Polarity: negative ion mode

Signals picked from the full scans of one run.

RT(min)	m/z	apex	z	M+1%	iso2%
4.59	577.133	4.0e4	1	30	-
4.59	431.081	3.0e2	-	-	-
4.59	593.134	7.9e1	-	-	-
4.59	849.911	7.9e1	-	-	-
4.68	302.776	6.7e1	-	-	-
4.68	362.708	3.6e1	-	-	-
4.69	161.887	9.8e1	-	-	-
4.69	307.774	5.1e1	-	-	-
4.71	248.927	4.2e1	-	-	-
4.76	389.110	2.2e2	1	26	-
4.76	304.770	6.7e1	-	-	-
4.76	250.935	3.6e1	-	-	-
4.83	808.001	2.9e2	-	-	-
4.83	505.115	1.1e2	-	-	-
4.85	735.047	4.3e3	1	34	51
4.85	807.008	1.8e3	-	-	-
4.85	805.006	1.4e3	1	71	-
4.85	679.126	1.3e3	1	35	-
4.85	804.004	1.1e3	-	-	-
4.85	1075.117	1.1e3	1	49	53
4.85	732.038	1.0e3	-	-	-
4.85	728.043	9.3e2	1	44	25
4.85	801.006	9.0e2	-	-	-
4.85	733.043	8.5e2	1	44	-
4.85	809.010	7.6e2	-	-	-
4.85	803.004	6.7e2	-	-	-
4.85	340.065	6.4e2	-	-	-
4.85	1131.034	6.4e2	1	49	87
4.85	484.948	3.9e2	-	-	-
4.85	1200.999	3.4e2	1	76	106
4.85	1199.998	2.7e2	-	-	-
4.85	701.108	2.5e2	-	-	-
4.85	482.946	2.5e2	-	-	-
4.85	481.945	2.2e2	-	-	-
4.85	880.931	2.2e2	1	46	-
4.85	1199.004	2.2e2	-	-	-
4.85	483.953	2.1e2	-	-	-
4.85	1129.035	1.9e2	1	85	-
4.85	114.998	1.8e2	-	-	-
4.85	478.948	1.8e2	-	-	-
4.85	1079.115	1.6e2	-	-	-
4.85	486.949	1.5e2	-	-	-
4.85	1196.997	1.5e2	-	-	-
4.85	859.975	1.3e2	-	-	-
4.85	895.045	1.2e2	-	-	-
4.85	1128.028	1.1e2	-	-	-
4.85	222.044	1.1e2	-	-	-
4.85	717.074	9.7e1	-	-	-
4.85	892.046	8.6e1	-	-	-
4.85	871.928	8.0e1	-	-	-
4.85	948.892	7.9e1	-	-	-
4.85	1171.034	7.8e1	-	-	-
4.85	149.018	7.6e1	-	-	-
4.85	246.852	7.0e1	-	-	-
4.85	511.946	6.7e1	-	-	-
4.85	258.887	6.3e1	-	-	-
4.85	240.857	5.8e1	-	-	-
4.85	244.852	5.4e1	-	-	-
4.85	190.882	5.3e1	-	-	-
4.85	1126.026	5.2e1	-	-	-
4.85	884.938	4.8e1	-	-	-
4.85	366.940	4.6e1	-	-	-
4.85	1274.926	4.6e1	-	-	-
4.85	188.879	4.0e1	-	-	-
4.86	224.058	8.6e2	-	-	-
4.86	677.110	4.5e2	-	-	-
4.86	164.040	3.2e2	-	-	-
4.86	703.087	2.7e2	-	-	-
4.86	438.984	1.9e2	1	36	78
4.86	877.931	1.8e2	-	-	-
4.86	122.963	1.7e2	-	-	-
4.86	208.029	1.7e2	-	-	-
4.86	876.934	1.6e2	-	-	-
4.86	480.950	1.5e2	-	-	-
4.86	179.064	1.4e2	-	-	-
4.86	1073.105	1.3e2	-	-	-
4.86	512.943	1.2e2	-	-	-
4.86	891.035	8.4e1	-	-	-
4.86	224.320	8.0e1	-	-	-
4.86	872.934	7.2e1	-	-	-
4.86	649.151	6.7e1	-	-	-
4.86	254.890	5.3e1	-	-	-
4.86	187.881	3.9e1	-	-	-
4.88	836.968	2.0e2	-	-	-
4.88	878.928	1.8e2	1	89	-
4.88	193.042	6.5e1	-	-	-
4.88	216.898	5.2e1	-	-	-
4.88	835.964	4.5e1	-	-	-
4.90	156.888	1.1e2	-	-	-
4.90	586.879	7.8e1	-	-	-
4.90	442.978	5.9e1	-	-	-
4.91	577.136	1.6e2	-	-	-
4.93	133.005	5.2e2	-	-	-
4.93	790.963	2.0e2	1	31	-
4.93	619.038	1.8e2	1	28	-
4.93	223.418	1.7e2	-	-	-
4.93	542.890	1.3e2	-	-	-
4.93	864.918	1.3e2	-	-	-
4.93	863.922	1.1e2	-	-	-
4.93	933.860	6.6e1	-	-	-
4.93	865.933	5.4e1	-	-	-
4.93	464.941	5.0e1	-	-	-
4.93	829.962	4.9e1	-	-	-
4.93	244.849	3.8e1	-	-	-
4.95	396.990	1.0e2	-	-	-
4.95	394.981	9.4e1	-	-	-
4.95	686.771	5.5e1	-	-	-
4.95	352.999	4.3e1	-	-	-
5.00	305.774	5.4e1	-	-	-
5.02	519.169	5.0e1	-	-	-
5.02	146.893	4.4e1	-	-	-
5.03	304.776	6.8e1	-	-	-
5.05	389.114	7.3e1	-	-	-
5.08	416.087	7.4e2	1	22	-
5.08	302.776	6.2e1	-	-	-
5.08	242.858	3.9e1	-	-	-
5.08	303.777	3.7e1	-	-	-
5.10	300.780	4.2e1	-	-	-
5.12	304.771	6.8e1	-	-	-
5.17	577.137	1.2e2	-	-	-
5.22	578.139	3.9e1	-	-	-
5.26	462.072	2.4e3	1	25	-
5.26	478.071	6.3e2	1	17	20
5.26	563.998	7.5e1	-	-	-
5.26	302.774	6.6e1	-	-	-
5.27	306.776	6.0e1	-	-	-
5.29	419.121	1.1e2	-	-	-
5.31	300.780	4.9e1	-	-	-
5.32	308.774	6.5e1	-	-	-
5.37	303.773	4.6e1	-	-	-
5.41	591.149	4.7e2	1	29	-
5.41	693.072	9.9e1	-	-	-
5.41	695.070	4.2e1	-	-	-
5.41	310.771	4.0e1	-	-	-
5.44	307.773	4.7e1	-	-	-
5.46	306.771	5.7e1	-	-	-
5.54	305.772	6.5e1	-	-	-
5.54	250.934	3.7e1	-	-	-
5.58	300.782	4.6e1	-	-	-
5.70	304.774	7.6e1	-	-	-
5.70	307.772	4.7e1	-	-	-
5.71	577.133	7.3e1	-	-	-
5.71	306.774	6.3e1	-	-	-
5.73	591.150	3.4e2	1	34	-
5.75	693.069	5.7e1	-	-	-
5.80	303.776	4.2e1	-	-	-
5.83	202.886	3.8e1	-	-	-
5.85	464.083	4.2e1	-	-	-
5.88	300.779	4.5e1	-	-	-
5.88	144.890	4.1e1	-	-	-
5.90	306.770	5.7e1	-	-	-
5.95	146.892	5.0e1	-	-	-
5.97	476.084	3.3e3	1	43	-
5.99	478.091	1.3e3	-	-	-
5.99	532.009	3.1e2	-	-	-
5.99	578.016	2.2e2	-	-	-
5.99	681.928	1.4e2	-	-	-
5.99	571.012	1.0e2	1	49	-
5.99	353.090	9.3e1	-	-	-
5.99	677.908	7.4e1	-	-	-
5.99	597.970	7.4e1	-	-	-
5.99	602.971	6.6e1	-	-	-
6.00	492.086	8.7e2	1	21	21
6.00	371.102	5.0e1	-	-	-
6.12	143.891	3.8e1	-	-	-
6.16	302.775	6.3e1	-	-	-
6.16	303.773	4.6e1	-	-	-
6.17	310.770	3.9e1	-	-	-
6.19	591.148	1.1e2	-	-	-
6.26	306.773	6.9e1	-	-	-
6.29	300.781	4.2e1	-	-	-
6.29	240.858	4.0e1	-	-	-
6.38	307.775	4.8e1	-	-	-
6.39	304.773	6.9e1	-	-	-
6.48	302.772	5.6e1	-	-	-
6.48	301.773	4.4e1	-	-	-
6.51	164.887	1.1e2	-	-	-
6.53	159.887	1.2e2	-	-	-
6.55	302.778	5.7e1	-	-	-
6.56	240.855	3.7e1	-	-	-
6.67	307.774	4.4e1	-	-	-
6.73	300.778	4.5e1	-	-	-
6.75	310.769	4.7e1	-	-	-
6.75	303.774	4.1e1	-	-	-
6.82	308.772	5.3e1	-	-	-
6.82	240.855	4.1e1	-	-	-
6.84	307.772	4.6e1	-	-	-
6.85	305.771	5.1e1	-	-	-
7.07	146.894	5.2e1	-	-	-
7.07	240.859	3.9e1	-	-	-
7.09	308.772	5.0e1	-	-	-
7.09	300.776	3.8e1	-	-	-
7.24	305.770	5.0e1	-	-	-
7.30	306.771	6.6e1	-	-	-
7.33	240.856	4.2e1	-	-	-
7.36	242.164	4.7e1	-	-	-
7.43	302.773	5.8e1	-	-	-
7.45	306.770	6.2e1	-	-	-
7.47	143.892	3.8e1	-	-	-
7.47	240.857	3.6e1	-	-	-
